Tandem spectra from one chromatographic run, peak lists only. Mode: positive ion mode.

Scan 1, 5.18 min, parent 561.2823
m/z|intensidade
83.966|844
105.067|586
118.910|620
149.131|775
153.085|603
198.192|637
213.117|603
226.084|999
250.924|723
261.105|672
287.215|637
303.166|930
307.171|620
335.139|603
337.113|758
347.227|620
373.239|930
374.224|637
413.283|672
511.311|672
518.343|810
520.370|758
525.235|655
542.327|603
543.278|723
545.358|672
559.264|620
559.317|620

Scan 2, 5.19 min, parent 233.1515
m/z|intensidade
94.907|251
104.968|151
111.080|283
119.085|245
145.088|232
175.101|264
212.998|201
213.163|189
231.161|258
233.151|999

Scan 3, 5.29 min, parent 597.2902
m/z|intensidade
95.087|255
137.062|233
151.011|293
281.172|168
298.021|217
301.163|201
327.139|174
353.298|239
358.197|174
386.251|239
395.209|217
417.242|195
441.662|239
483.198|244
487.227|233
522.625|206
538.339|185
543.338|174
548.369|201
556.072|185
561.162|185
563.135|266
569.296|174
579.284|239
583.228|185
593.948|250
595.345|782
597.283|999

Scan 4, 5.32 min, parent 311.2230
m/z|intensidade
112.851|365
113.060|317
137.088|420
139.090|262
153.084|286
181.044|301
197.044|333
217.154|246
223.134|309
225.119|301
237.078|444
239.210|341
255.190|317
257.123|238
275.197|325
277.175|317
279.146|230
283.014|246
290.703|246
291.194|531
291.878|262
293.197|365
294.199|325
300.707|333
306.119|277
309.162|999
309.205|349
311.223|618

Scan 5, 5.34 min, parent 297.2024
m/z|intensidade
95.083|444
103.076|239
107.089|359
109.048|290
127.114|367
137.114|461
177.169|495
179.111|188
179.185|256
199.089|333
207.136|102
237.051|273
238.078|256
238.214|350
239.234|384
253.136|470
253.260|248
256.740|401
257.241|299
258.251|282
275.256|461
279.230|290
295.184|658
297.205|999

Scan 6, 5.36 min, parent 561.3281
m/z|intensidade
159.105|328
174.974|390
211.128|320
213.114|351
220.181|523
227.131|593
244.263|304
257.187|320
294.216|336
300.110|359
355.206|359
365.113|336
369.232|320
370.252|320
373.226|999
388.239|343
399.220|351
401.214|734
402.228|437
446.300|320
461.228|328
476.097|312
491.246|359
524.283|336
525.297|554
527.347|351
541.345|593
543.318|983

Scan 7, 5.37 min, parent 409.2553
m/z|intensidade
135.006|330
165.092|477
172.004|449
177.132|137
196.121|293
204.942|119
207.105|568
210.115|321
227.058|211
239.161|293
255.208|358
292.903|339
310.954|220
318.798|156
320.852|532
322.172|293
331.205|293
332.866|266
351.203|55
367.227|312
383.966|339
407.141|238
407.201|211
407.232|257
407.285|101
409.254|999

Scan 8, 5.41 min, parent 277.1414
m/z|intensidade
97.099|95
109.100|87
113.033|130
121.103|91
123.082|97
136.123|97
155.103|99
156.114|87
156.828|77
159.057|105
173.037|89
177.179|74
199.952|79
203.171|75
207.105|108
212.208|85
216.012|93
227.079|103
232.118|93
235.145|85
236.196|95
239.117|87
243.055|97
251.925|85
257.263|192
261.192|77
275.274|192
277.140|999

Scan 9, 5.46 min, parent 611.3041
m/z|intensidade
97.103|120
115.005|93
125.098|78
132.051|135
134.142|91
151.079|97
157.090|107
158.087|82
212.052|76
253.102|99
268.258|120
273.095|80
293.135|110
297.163|76
404.231|114
419.258|82
423.196|93
425.250|78
426.276|107
513.046|114
529.088|80
566.570|105
582.297|101
593.382|91
598.143|105
598.449|76
609.323|84
611.307|999

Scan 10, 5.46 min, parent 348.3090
m/z|intensidade
105.070|389
154.116|325
165.090|246
171.071|293
205.827|285
206.129|270
226.971|333
237.112|357
239.121|206
251.089|373
263.165|373
270.139|301
286.228|238
293.176|317
294.261|404
295.282|293
305.173|198
307.140|270
310.274|500
311.217|325
312.296|214
319.691|341
330.296|999
330.916|278
331.213|420
331.298|523
332.333|254
333.306|285

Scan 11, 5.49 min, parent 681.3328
m/z|intensidade
137.100|611
158.967|746
210.083|641
265.095|835
267.121|611
291.297|567
310.203|805
325.151|716
337.103|760
347.190|567
356.805|671
365.127|999
366.156|850
367.284|805
369.186|567
423.331|611
437.252|671
476.306|567
495.260|596
529.280|582
567.299|582
609.302|671
615.330|790
617.386|641
626.454|567
645.259|984
665.338|596
679.365|716

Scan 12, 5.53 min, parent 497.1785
m/z|intensidade
95.087|189
100.007|148
111.096|217
167.070|128
167.106|136
176.116|160
227.058|177
239.080|185
267.154|177
267.994|136
290.153|128
293.161|144
296.161|193
317.190|160
323.062|173
333.396|136
361.270|160
365.127|140
429.227|140
441.344|140
443.248|152
451.284|136
459.848|124
461.270|124
488.013|124
494.285|169
495.226|169
497.177|999

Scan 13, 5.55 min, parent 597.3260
m/z|intensidade
115.039|102
137.060|119
149.092|67
151.072|81
151.153|98
169.108|81
203.148|71
227.128|63
238.250|82
257.078|90
260.212|67
275.200|73
288.163|81
307.189|100
335.187|69
337.084|102
383.210|67
407.281|79
428.889|73
431.200|67
445.325|82
478.271|100
478.406|82
537.185|86
563.295|73
577.345|90
595.344|251
597.324|999

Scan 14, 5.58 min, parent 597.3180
m/z|intensidade
95.091|516
125.098|582
131.087|527
163.032|439
171.092|472
200.034|428
235.133|395
269.191|428
308.869|395
318.297|450
338.137|406
348.169|428
363.274|450
369.251|428
385.192|450
417.141|384
464.341|450
488.211|395
515.149|374
529.385|428
533.244|417
541.373|395
577.451|406
580.305|428
581.331|406
591.990|560
595.320|999
595.382|735

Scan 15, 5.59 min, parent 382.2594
m/z|intensidade
152.989|272
203.023|280
209.123|288
233.068|333
266.159|341
269.162|265
276.860|303
279.300|242
280.118|333
294.107|333
295.196|386
308.736|348
310.263|272
310.385|250
317.172|318
320.299|227
325.187|272
333.182|204
338.303|999
354.231|318
360.688|280
362.713|348
365.189|295
367.204|341
379.238|235
380.216|310
380.251|219
380.284|462

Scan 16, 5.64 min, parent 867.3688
m/z|intensidade
141.878|86
178.057|73
184.067|66
185.095|68
227.106|65
248.136|70
297.248|65
317.140|73
390.955|66
391.180|74
437.196|97
438.202|63
450.206|66
452.143|70
452.194|63
453.170|999
453.236|102
454.169|322
454.316|74
455.173|238
455.339|65
456.169|68
517.292|79
525.326|99
535.277|71
595.268|70
693.313|70
864.437|66

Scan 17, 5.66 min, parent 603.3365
m/z|intensidade
117.070|276
153.093|354
227.129|999
228.136|290
241.131|283
277.215|298
323.209|290
337.104|319
369.186|298
379.203|283
397.227|567
402.224|283
415.235|751
416.241|446
420.240|319
431.271|340
446.267|404
469.713|361
493.229|312
504.824|319
567.323|758
571.864|319
585.341|595
598.229|354
600.331|383
600.378|340
601.266|340
601.358|283

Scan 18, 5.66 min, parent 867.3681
m/z|intensidade
145.020|194
159.125|145
163.073|134
191.100|152
203.151|152
205.107|152
256.099|148
257.193|120
288.170|127
318.297|152
349.221|152
362.182|155
365.189|205
370.824|124
372.232|131
377.446|134
453.168|999
454.171|473
455.165|131
456.180|159
511.338|141
516.301|120
742.208|145
802.911|141
848.454|134
865.093|198
865.453|152
867.355|141

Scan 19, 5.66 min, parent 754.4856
m/z|intensidade
107.089|134
123.082|158
125.098|134
167.067|137
258.868|131
265.121|177
271.141|116
274.260|140
301.187|158
303.124|122
304.123|125
318.297|171
332.782|171
336.190|137
338.119|137
343.207|128
393.210|125
394.205|119
426.950|122
432.023|119
437.191|999
438.196|822
439.196|116
457.299|119
687.424|125
736.428|119
742.826|119
751.406|204

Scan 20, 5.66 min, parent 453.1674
m/z|intensidade
99.042|270
137.055|258
147.082|174
157.092|219
172.124|196
211.068|185
293.216|174
321.130|95
326.250|213
337.103|208
337.183|174
345.282|168
353.197|123
360.098|281
364.048|191
389.226|236
397.166|208
399.240|185
428.415|208
430.147|191
433.286|157
434.335|135
435.298|247
439.272|129
442.306|314
451.263|314
451.291|208
453.166|999

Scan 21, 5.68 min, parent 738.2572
m/z|intensidade
134.149|441
184.919|486
209.126|387
215.056|414
225.758|396
251.088|405
265.144|441
293.076|387
300.113|531
309.152|351
327.153|351
358.435|423
409.336|369
420.216|432
423.310|396
437.187|513
449.223|378
492.239|360
535.327|405
557.284|432
625.403|396
669.703|414
699.331|459
701.444|468
708.509|432
719.374|486
724.727|405
738.255|999

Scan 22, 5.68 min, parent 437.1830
m/z|intensidade
151.072|373
163.050|355
184.002|364
207.064|327
208.968|280
227.061|364
228.019|373
255.180|476
257.068|383
263.025|168
272.174|383
273.081|476
279.150|317
287.205|364
299.004|448
313.169|327
337.197|261
357.365|429
367.268|271
369.029|149
371.196|280
398.166|243
400.262|299
404.254|336
419.274|364
421.853|205
434.306|299
435.274|999

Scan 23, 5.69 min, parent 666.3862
m/z|intensidade
145.049|505
177.084|472
203.179|461
219.112|428
251.120|450
267.007|450
272.227|472
273.825|472
295.220|483
335.220|450
339.214|428
342.286|626
416.227|549
431.200|472
437.177|834
437.464|560
438.188|560
439.172|571
565.314|560
575.310|538
588.320|439
599.344|505
625.935|450
645.269|593
663.419|703
663.470|439
664.336|582
666.380|999

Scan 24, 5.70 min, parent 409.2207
m/z|intensidade
107.087|461
109.090|577
123.038|711
175.119|942
227.955|999
239.234|115
242.258|326
264.163|384
314.191|807
323.194|845
328.685|960
343.155|557
348.195|749
357.260|883
369.239|577
371.192|384
374.239|404
377.237|999
384.895|326
389.229|614
400.206|500
407.239|730

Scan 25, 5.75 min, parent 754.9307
m/z|intensidade
125.097|291
136.057|266
163.108|285
167.933|279
171.099|315
227.130|266
331.194|260
333.207|345
337.098|279
337.168|260
345.315|303
365.196|266
370.195|321
396.187|254
402.120|333
409.751|315
437.189|490
494.352|254
595.030|260
649.400|285
683.245|315
699.557|279
751.402|266
752.447|321
752.644|339
752.928|272
753.390|357
754.933|999

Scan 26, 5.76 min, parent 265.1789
m/z|intensidade
111.080|500
198.912|308
234.133|149
237.142|510
241.199|255
248.135|436
253.057|563
260.957|266
263.125|468
263.161|351
265.177|999

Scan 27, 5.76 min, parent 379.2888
m/z|intensidade
115.907|35
130.998|206
240.208|182
248.242|212
281.125|200
309.064|288
313.190|235
325.147|247
339.295|35
344.269|147
355.224|288
356.320|353
358.694|282
362.235|206
363.247|194
365.222|135
366.940|106
376.336|165
377.163|212
377.224|999
377.275|306
379.292|223

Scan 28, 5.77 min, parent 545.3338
m/z|intensidade
121.061|628
157.117|785
184.083|756
197.075|599
199.168|642
243.113|599
259.160|585
261.123|614
266.149|871
324.251|742
348.154|599
379.207|828
381.159|642
392.708|628
453.316|614
467.773|828
487.310|713
489.928|614
498.481|842
509.993|742
511.986|728
513.289|628
524.296|614
525.294|699
528.331|628
532.366|585
542.211|614
543.317|999

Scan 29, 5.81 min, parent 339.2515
m/z|intensidade
117.089|122
136.051|119
145.143|106
204.082|130
221.866|114
222.216|114
228.160|106
231.113|176
235.249|119
249.159|104
271.164|78
273.183|96
281.306|96
283.285|75
284.241|73
296.813|117
297.980|150
307.203|99
309.135|138
318.890|83
321.244|91
321.305|101
323.169|145
332.126|93
334.964|88
337.106|999
337.227|340
339.253|231

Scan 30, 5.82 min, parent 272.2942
m/z|intensidade
125.102|769
149.094|115
229.216|883
252.266|999
253.222|807
256.227|807
258.196|749
270.314|807

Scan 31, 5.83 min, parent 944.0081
m/z|intensidade
202.052|276
239.050|319
241.187|284
245.150|500
282.278|284
316.202|482
337.108|999
373.120|319
386.227|422
415.236|267
430.238|456
433.182|370
449.244|284
493.313|370
579.169|284
629.320|293
630.885|396
631.280|276
632.816|388
635.328|370
754.934|370
814.179|474
871.573|284
885.377|310
937.388|276
941.427|293
942.203|396
944.010|336

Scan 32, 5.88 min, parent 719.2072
m/z|intensidade
110.071|88
203.120|112
233.038|77
263.135|70
336.935|81
337.106|999
338.112|310
339.107|72
340.102|81
350.666|72
401.220|108
405.205|86
405.239|83
407.249|77
410.247|76
411.229|76
419.074|74
444.255|85
467.301|79
558.036|70
558.257|88
561.375|70
562.262|97
603.342|74
603.386|70
652.418|74
680.870|79
715.738|106

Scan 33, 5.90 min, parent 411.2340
m/z|intensidade
120.989|125
121.103|142
129.067|83
161.094|68
213.166|131
227.055|94
255.202|94
310.287|77
311.126|137
338.101|122
342.197|117
343.155|74
349.232|137
362.216|140
364.139|122
366.167|100
368.180|83
390.204|179
391.242|88
393.359|97
395.838|65
396.250|134
403.786|182
406.197|80
406.671|60
409.194|137
409.255|80
411.232|999

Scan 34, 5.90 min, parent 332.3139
m/z|intensidade
84.028|233
84.866|197
104.859|229
104.965|188
105.032|358
109.102|193
110.104|215
142.871|161
149.060|999
153.045|170
164.084|112
166.869|161
169.951|197
179.137|152
236.778|143
247.215|184
249.045|188
271.206|193
273.071|170
282.833|157
284.294|148
297.282|152
313.179|175
314.304|161
315.312|367
329.765|157
329.891|175
332.315|811

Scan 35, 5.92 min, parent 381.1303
m/z|intensidade
102.922|85
169.150|123
176.076|85
186.924|128
189.159|101
194.163|96
203.085|134
204.990|90
214.126|180
228.154|109
241.131|123
248.876|79
262.238|120
279.156|71
297.759|74
302.833|134
305.836|90
311.124|106
313.123|112
317.917|96
335.230|85
337.672|150
360.223|79
363.198|106
376.904|60
377.747|60
379.246|407
381.132|999

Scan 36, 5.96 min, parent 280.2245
m/z|intensidade
110.102|88
117.070|38
121.101|94
128.062|70
199.913|80
203.205|82
204.190|113
209.158|72
254.008|40
256.156|56
278.067|62
280.225|999

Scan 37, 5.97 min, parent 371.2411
m/z|intensidade
125.100|223
173.107|137
182.163|76
189.014|218
227.061|193
227.130|91
260.167|142
270.109|30
295.213|183
297.924|117
298.282|142
308.274|172
309.208|249
310.063|193
311.115|289
312.039|203
326.333|208
350.192|198
367.398|249
369.159|177
369.224|127
369.391|507
371.242|999

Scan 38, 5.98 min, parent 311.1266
m/z|intensidade
106.065|227
127.080|319
131.105|343
142.935|270
163.108|313
163.129|110
167.106|202
185.046|251
193.125|202
207.142|349
209.829|251
241.171|86
251.129|135
255.148|37
271.127|227
277.208|92
277.241|202
294.267|221
296.292|662
301.100|196
309.130|245
309.159|264
309.208|251
311.128|999

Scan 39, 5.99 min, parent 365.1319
m/z|intensidade
139.081|49
143.870|35
179.004|50
187.071|62
188.820|50
203.114|41
209.117|50
231.128|63
232.055|53
243.101|41
249.152|35
260.112|42
267.157|38
272.276|48
281.159|36
286.342|60
287.164|44
303.069|53
321.244|58
331.223|49
331.270|67
348.236|47
358.205|56
362.698|41
363.207|68
363.259|73
363.286|56
365.137|999

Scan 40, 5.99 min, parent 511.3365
m/z|intensidade
107.084|441
139.111|360
150.134|423
158.966|315
175.174|405
288.924|432
321.001|261
340.190|567
341.226|342
353.220|288
355.216|279
362.929|279
365.131|279
373.693|252
381.186|405
395.241|351
397.103|432
408.290|342
417.202|297
423.183|261
425.261|270
463.869|279
465.250|324
467.274|360
475.311|306
495.308|315
509.301|369
511.341|999

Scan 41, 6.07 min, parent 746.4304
m/z|intensidade
235.154|298
247.130|285
314.304|260
337.098|260
379.137|337
382.201|260
394.762|279
394.987|260
405.327|260
435.164|298
517.110|331
519.258|305
539.318|311
651.969|279
670.821|383
680.381|279
703.289|272
722.890|285
729.409|311
729.530|285
737.924|292
740.381|318
742.739|402
743.135|298
743.411|350
743.900|292
743.954|337
746.436|999

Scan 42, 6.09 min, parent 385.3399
m/z|intensidade
99.080|230
123.126|301
172.937|199
193.160|230
238.742|263
247.171|243
248.019|320
261.143|192
272.108|135
273.107|205
281.142|269
303.221|179
311.147|256
316.237|250
317.913|301
319.235|275
320.285|275
322.312|218
325.323|320
344.979|218
347.145|173
365.358|224
368.253|211
382.263|237
383.221|186
383.251|256
383.373|211
385.345|999

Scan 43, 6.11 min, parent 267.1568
m/z|intensidade
81.104|45
95.087|53
109.102|45
125.100|54
126.135|50
141.083|39
159.984|43
167.067|92
181.119|85
182.160|59
191.023|48
194.163|47
206.083|54
209.912|43
218.988|44
225.139|42
226.141|43
227.121|71
229.080|58
249.149|40
251.194|50
251.236|50
252.111|56
255.112|66
265.136|141
265.164|55
265.192|47
267.157|999

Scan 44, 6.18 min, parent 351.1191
m/z|intensidade
109.100|182
125.102|206
126.847|194
145.102|142
149.058|162
157.118|146
174.130|206
188.156|150
190.954|218
195.105|138
199.103|89
237.232|146
249.024|61
251.174|226
263.084|162
275.729|186
285.918|121
287.161|113
313.289|202
331.296|158
349.192|307
349.235|138
351.119|999

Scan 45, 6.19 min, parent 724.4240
m/z|intensidade
155.116|60
200.116|53
227.198|55
261.154|44
262.171|72
316.308|51
318.951|49
333.204|54
434.306|53
437.173|57
439.223|50
498.255|66
518.325|45
533.318|45
548.379|58
575.287|51
579.682|54
590.079|58
658.376|58
658.902|71
659.391|49
711.724|80
721.406|94
721.934|83
721.942|58
722.432|84
722.875|59
724.424|999

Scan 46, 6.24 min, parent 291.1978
m/z|intensidade
105.070|745
124.089|799
161.054|654
193.125|708
212.139|745
218.200|763
228.214|491
238.269|400
273.210|999
273.907|563

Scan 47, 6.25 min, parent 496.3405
m/z|intensidade
121.103|586
128.112|672
150.950|637
163.109|878
166.048|672
184.074|878
185.133|655
205.056|620
214.144|792
227.076|758
236.148|569
237.146|758
267.186|620
277.138|551
319.217|569
360.242|999
413.268|775
416.207|792
418.304|775
425.188|758
455.242|758
479.329|569
479.386|741
493.313|861
493.393|689
494.065|689
494.244|637
494.358|689

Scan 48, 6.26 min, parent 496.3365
m/z|intensidade
122.040|340
173.086|253
183.161|253
184.069|290
203.840|290
236.155|319
252.142|463
290.180|239
290.245|261
293.165|210
304.824|261
309.085|239
328.850|261
338.236|253
354.181|398
375.260|246
402.231|246
425.265|246
441.318|442
449.534|268
460.266|232
475.927|528
478.327|195
480.336|188
480.383|521
493.201|188
494.250|224
496.337|999

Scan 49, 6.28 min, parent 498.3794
m/z|intensidade
109.071|166
121.063|281
131.082|181
147.115|191
184.075|135
207.024|161
209.189|211
225.106|196
226.953|186
231.152|171
233.108|216
236.143|211
255.008|135
255.154|161
271.134|196
291.164|276
323.087|256
413.275|231
430.349|171
464.331|191
476.261|181
480.222|176
480.403|146
495.295|176
495.751|261
495.941|236
496.338|301
498.375|999

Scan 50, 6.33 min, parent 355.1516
m/z|intensidade
94.083|68
137.100|139
159.859|139
190.122|153
195.141|166
197.125|116
216.799|129
239.234|119
263.074|136
288.928|102
289.252|133
293.218|112
295.733|82
310.115|139
313.299|139
316.198|129
321.251|102
323.381|170
325.208|143
331.295|139
336.328|85
339.244|122
340.168|85
346.189|119
352.214|92
353.216|44
353.265|99
355.152|999

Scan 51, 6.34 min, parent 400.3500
m/z|intensidade
75.878|42
110.104|383
136.920|227
147.115|191
183.126|333
195.102|276
201.150|241
236.766|220
247.127|85
261.952|163
305.140|269
311.185|234
334.182|184
355.153|319
357.143|248
358.145|369
383.288|213
383.849|99
385.078|283
394.240|319
398.319|298
398.762|298
400.346|999

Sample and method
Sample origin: Homo sapiens
MS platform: maXis
Run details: method: electrospray ionization (positive), C18 reverse phase, maXis Impact; extract: ethanol-water (1:1); material: skin swab; clinical group: healthy
Study: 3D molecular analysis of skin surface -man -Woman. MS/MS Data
